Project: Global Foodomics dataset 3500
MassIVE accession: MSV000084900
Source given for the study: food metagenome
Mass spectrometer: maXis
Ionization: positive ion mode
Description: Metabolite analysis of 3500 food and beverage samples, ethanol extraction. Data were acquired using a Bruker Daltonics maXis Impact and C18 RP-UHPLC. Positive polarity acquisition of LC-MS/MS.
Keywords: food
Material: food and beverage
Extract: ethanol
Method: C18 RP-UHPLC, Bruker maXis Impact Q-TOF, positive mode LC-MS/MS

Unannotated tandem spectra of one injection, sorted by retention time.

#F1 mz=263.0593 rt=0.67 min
114.0066:100 140.0042:69 154.0194:39 126.0063:31 190.9848:28 105.0018:27 182.0332:22 208.9952:22 128.0215:20 168.0167:20 172.9748:19 158.9956:16 149.0091:15 177.0074:14 237.0277:13 117.0020:11 100.0094:10 163.0043:10 91.0038:10 130.9984:10 126.9680:9 95.9968:9 219.0154:7 227.0066:7 118.9989:6 195.0172:6 127.0135:6 100.9891:6 145.0137:5 128.9856:5 130.9650:5 144.9812:5 104.0106:4 110.9737:4 123.0125:4 201.0049:4

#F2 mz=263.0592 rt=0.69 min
114.0068:100 140.0038:78 154.0190:45 208.9961:27 105.0013:23 190.9856:23 126.0066:23 128.0216:23 172.9749:20 182.0317:18 168.0167:16 149.0081:14 130.9983:14 158.9949:14 177.0057:13 237.0260:12 117.0016:11 219.0165:10 91.0042:10 100.0090:10 227.0062:9 118.9995:8 100.9900:8 163.0050:7 148.9749:7 126.9690:7 144.9790:6 95.9966:6 162.9906:6 130.9636:6 191.0227:6 127.0132:6 201.0034:5 142.0008:5 123.0118:5 195.0158:4

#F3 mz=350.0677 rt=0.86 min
203.0198:100 157.0246:91 143.0087:63 240.0380:54 153.0112:37 134.0032:34 189.0035:32 166.0007:31 158.9944:31 156.9978:30 182.0140:29 120.0065:28 144.0056:27 148.0197:27 191.0197:25 139.0027:24 167.9987:23 173.0106:22 194.0144:21 177.0051:21 205.0151:21 217.0331:21 111.0023:21 233.0306:20 219.0327:18 146.0032:16 124.9964:16 190.0294:15 129.0160:14 179.9993:14 267.0010:13 205.0341:13 295.0344:13 210.0282:13 158.0221:12 196.0123:12

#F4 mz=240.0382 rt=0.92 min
139.0011:100 111.0056:60 129.0166:27 157.0480:19 157.0120:13 120.0060:12 115.0376:8 133.0483:6 68.9976:6 140.0045:6 140.9848:6 101.9963:5 158.9958:5 115.0042:4 107.0169:4 98.0125:3 87.0067:3 177.0064:3 186.9918:3 134.0043:3 185.0430:3 124.9934:3 202.9858:3 143.0030:3 112.0095:2 168.9802:2 184.9743:2 113.0001:2 144.9801:2 204.9998:2 126.9702:2 122.0049:2 92.9902:2 166.9640:2 130.0196:1 158.0519:1

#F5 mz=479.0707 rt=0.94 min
256.1138:100 233.0322:49 243.0464:43 251.0419:39 215.0199:36 258.0390:28 205.0385:27 259.0181:24 257.1162:19 187.0256:19 235.0110:19 295.0334:17 277.0220:13 186.9895:13 158.9967:11 197.0102:10 329.0204:10 205.0010:9 169.0183:8 168.9802:8 345.0120:8 173.0081:8 268.0140:8 191.0243:8 211.0159:7 313.0592:7 223.0488:7 217.0023:6 206.9834:6 363.0209:6 103.0067:6 391.0167:5 188.9714:5

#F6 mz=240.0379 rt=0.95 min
139.0017:100 111.0055:62 129.0163:27 120.0053:21 157.0490:21 101.9965:13 157.0123:10 133.0475:9 89.0081:8 140.0050:8 158.9956:7 107.0170:7 68.9968:7 124.9918:6 126.9677:6 115.0040:6 98.0129:5 184.9741:5 112.0100:5 92.9913:5 143.0006:5 177.0064:5 186.9927:5 140.9849:5 134.0064:4 112.9975:4 115.0387:4 144.9767:4 144.9942:4 170.9606:4 122.0042:4 131.0163:4 202.9854:3 122.9734:3 205.0014:3 87.0083:3

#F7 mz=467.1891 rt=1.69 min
305.1351:100 467.1892:50 306.1395:20 287.1259:14 185.0388:4

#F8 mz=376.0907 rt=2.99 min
177.0537:100 145.0255:26 373.1795:21 195.0634:18 178.0588:13 219.0176:12 374.1802:11 287.0414:8 185.0376:7 237.0282:6 149.0586:5

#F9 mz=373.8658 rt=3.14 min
129.0998:100 140.0699:41 115.0872:38 70.0654:37 211.1330:35

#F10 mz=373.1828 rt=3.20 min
373.1819:100 371.1623:17 147.0400:17 297.4954:6

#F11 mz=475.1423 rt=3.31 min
475.1425:100 431.1525:77 369.1501:29 432.1546:22 185.0401:21 371.1338:18 389.1375:18 287.1087:17 413.1376:16 127.0369:11 161.0598:9 269.0966:9 331.1016:8 327.1383:8 370.1525:7 473.2356:6 329.0885:6 269.0646:5 433.1615:5 97.0273:5 371.0991:5 136.0747:5 390.1404:5 372.1303:5 193.0865:5 109.0258:5 207.0652:5 179.0697:4 211.0170:4

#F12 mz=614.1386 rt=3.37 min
599.1368:100 497.1045:39 527.1161:32 479.0931:28 509.1032:27 305.0638:25 429.0527:24 581.1245:24 531.0784:19 457.1104:18 441.0493:18 600.1387:17 379.0795:15 325.0686:14 337.0684:14 513.0706:13 411.0372:13 459.0584:13 421.0908:12 427.0960:12 471.0535:12 439.1040:11 543.0769:10 442.0578:9 563.1162:9 437.0886:9 449.0891:8 349.0696:8 491.0893:8 461.0867:8 447.0616:8 377.0608:7 409.0894:7 528.1168:7 458.1110:7 355.0775:7

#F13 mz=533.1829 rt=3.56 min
533.1850:100 471.1836:32 389.1425:9 371.1707:8 127.0386:8 177.0522:8 219.0163:8 323.0437:8 472.1882:8 147.0430:8 403.0002:7 129.0151:7 479.0335:7 409.1830:6 371.1331:5 185.0408:5 85.0302:5 327.1425:5 161.0590:5 473.1725:4 182.9939:4 105.0311:4 201.0003:3 411.1942:3 431.1495:3 145.0482:3 120.0810:3 319.0727:3 241.0397:3 249.0748:3 269.0639:3 461.0192:3

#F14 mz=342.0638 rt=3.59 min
197.0112:100 215.0210:91 179.0000:68 105.0330:53 160.9899:28 137.0593:17 200.9850:13 179.0705:11 182.9722:10 216.0257:10 229.1510:6 106.0340:5 239.0301:5 198.0081:5 180.0036:5 233.0330:5 165.9919:5 200.0896:5 235.9993:4 319.0452:4 70.0654:4 212.9821:4 257.0471:4 129.0982:4 194.9764:4 283.0262:4 91.0544:4 196.9443:3 230.9867:3 234.9929:3 202.0163:3 179.9739:3

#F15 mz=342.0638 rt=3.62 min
197.0120:100 215.0205:99 179.0001:64 105.0315:37 160.9902:23 137.0572:13 185.1635:9 129.1003:9 86.0984:9 182.9746:7 236.0027:7 200.9861:6 217.9884:6 233.0325:6 238.0359:6 217.0004:6 256.0473:6

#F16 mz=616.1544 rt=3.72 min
289.0700:100 331.0992:21 462.0996:18 290.0706:15 345.0289:12 381.0493:12 153.0165:12 363.0357:10 540.0048:9 489.0710:8 483.1104:8 317.0488:8 311.0529:7 85.0275:7 507.0805:7 405.0471:6 394.0717:6 558.0191:6 318.0674:6 129.0526:5 477.9900:5 304.0522:4 163.0376:4 219.0179:4 508.0811:3 291.0758:3 364.0458:3 303.0511:3 387.0364:3 393.9706:3 327.0158:3 246.0473:3 195.0285:3 463.1040:3 259.0450:2 254.0435:2

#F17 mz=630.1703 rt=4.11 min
303.0851:100 331.1002:27 304.0906:19 153.0186:13 483.1121:11 301.0756:9 177.0551:9 476.1127:8 377.0543:8 395.0640:6 195.0290:6 205.0495:5 85.0294:5 325.0733:5 263.0509:5 289.1049:5 487.1205:4 337.0508:4 305.0942:4 317.0637:4 219.0175:3 127.0383:3 503.0924:3 179.0336:3 359.0326:3 147.0615:3 465.1398:3 345.0948:3 129.0549:3 419.0595:3 401.0555:3 521.1022:3 252.0489:3 341.0364:2 269.0374:2 120.0825:2

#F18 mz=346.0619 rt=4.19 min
332.0515:100 333.0571:27 301.0335:21 219.0154:14 98.9742:13 302.0371:13 212.0146:12 261.0317:12 175.0248:12 158.9949:11 201.0042:10 157.0176:10 177.0067:10 128.9846:9 203.0115:9 182.9956:8 221.0199:8 140.9852:7 116.9852:7

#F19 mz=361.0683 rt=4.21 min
347.0391:100 319.0447:94 344.0512:38 348.0432:17 219.0144:16 158.9950:14 220.0286:13 213.0394:13 211.0012:12 182.9957:11 146.9959:10 98.9749:9 287.0155:9 345.0567:9 320.0527:8 110.9741:8 212.9995:8 201.0074:7 128.9873:7 217.0386:7 260.0231:7 157.0142:7 218.0165:7 140.9831:7 259.0308:7 116.9846:7 175.0259:6 102.9695:6 229.0176:6

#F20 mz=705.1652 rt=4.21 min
705.1642:100 377.0866:27 329.0828:26 399.0681:18 383.0373:8 643.1670:7 469.0663:7 398.0592:6 451.0561:5 378.0872:5 577.0883:4 379.1345:4 595.0980:4 330.0864:3 645.1469:3 400.0726:3 384.0441:3 647.1227:2 127.0371:2 601.0919:2 644.1766:2 493.0688:2 561.1229:2 267.0812:2 185.0401:1 547.0742:1 646.1563:1 501.0965:1 603.1313:1 470.0699:1 687.1623:1 619.1021:1 433.0439:1 690.1360:1 452.0544:1 507.0803:1

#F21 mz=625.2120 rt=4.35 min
622.0283:100 623.0323:23 540.0052:14 477.9883:5 558.0163:5 475.9928:3 393.9700:3 455.9876:2 413.9763:2 415.9726:2 541.0078:2 317.0661:2 331.9539:2 351.9615:1 289.9418:1 559.0200:1

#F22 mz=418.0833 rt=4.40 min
105.0326:100 347.0743:24 106.0362:13 332.0508:12 251.0535:8 129.0136:6 348.0782:5 201.0044:4 279.0312:4 157.0191:3 167.0651:3 111.0060:3 181.0495:3

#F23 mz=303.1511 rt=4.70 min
303.1506:100 294.1454:36 265.1068:22 256.1010:17 288.1464:13 218.0982:7 250.0990:6 203.0313:5 289.1522:5 197.0761:5 279.1416:5 227.1008:4 274.1467:4 206.0826:3 167.0636:3 207.1098:3 212.0860:3 253.0939:3 242.1128:3 219.0888:3 220.0947:3 229.0302:3 237.0933:3 235.1418:3 215.1265:3

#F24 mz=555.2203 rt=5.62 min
555.2200:100 184.0721:11 495.2022:10 451.2086:9 521.3002:7 511.2368:6 467.1755:4

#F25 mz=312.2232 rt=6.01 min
312.2215:100 137.1323:68 269.1846:42 226.1804:21

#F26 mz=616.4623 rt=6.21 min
540.0052:100 477.9904:33 558.0185:30 455.9882:20 393.9739:17 475.9938:15 415.9740:15 331.9532:11 413.9760:11 215.1605:10 99.0813:9 373.9647:7 125.9896:7 157.1196:7 155.1023:7 351.9600:6 395.9640:6 245.9381:6 333.9454:6 335.2586:5

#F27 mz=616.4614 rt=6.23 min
540.0045:100 477.9837:35 558.0176:34 475.9905:32 157.1205:24 413.9728:22 393.9702:18 455.9862:17 415.9726:15 331.9514:14 215.1619:14 269.9342:13 117.0909:13 99.0818:12 143.1048:11 115.0743:10 290.9300:9 289.9442:9 351.9636:8 245.9363:7 353.9548:7 457.9889:7

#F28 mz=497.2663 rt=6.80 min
457.2324:100 473.1970:24 337.2733:23 184.0739:13 471.1791:11 458.2359:10 439.2262:9 120.9656:9 338.2761:8 377.2606:8 194.9989:6 474.1993:5

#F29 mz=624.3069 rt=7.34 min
622.0284:100 540.0052:11 558.0165:4 477.9882:4 624.3066:3 475.9913:2 393.9697:2 455.9868:2 413.9757:2 415.9706:1 331.9523:1 541.0079:1

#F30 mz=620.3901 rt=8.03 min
540.0063:100 477.9883:41 558.0170:33 475.9923:23 393.9710:18 455.9878:16 413.9764:15 415.9717:12 541.0090:11 331.9555:10 457.9837:9 351.9577:5 353.9514:5 329.9562:5 478.9834:5 373.9647:5 289.9385:4 395.9693:4 333.9480:4 391.9744:3 559.0155:3 311.9434:3 274.9302:3 476.9951:3 287.9470:3 269.9348:3 267.9388:3 125.9889:3 352.9431:3 416.9606:3 268.9850:2 245.9356:2 291.9398:2 290.9274:2 349.9544:2 519.9997:2
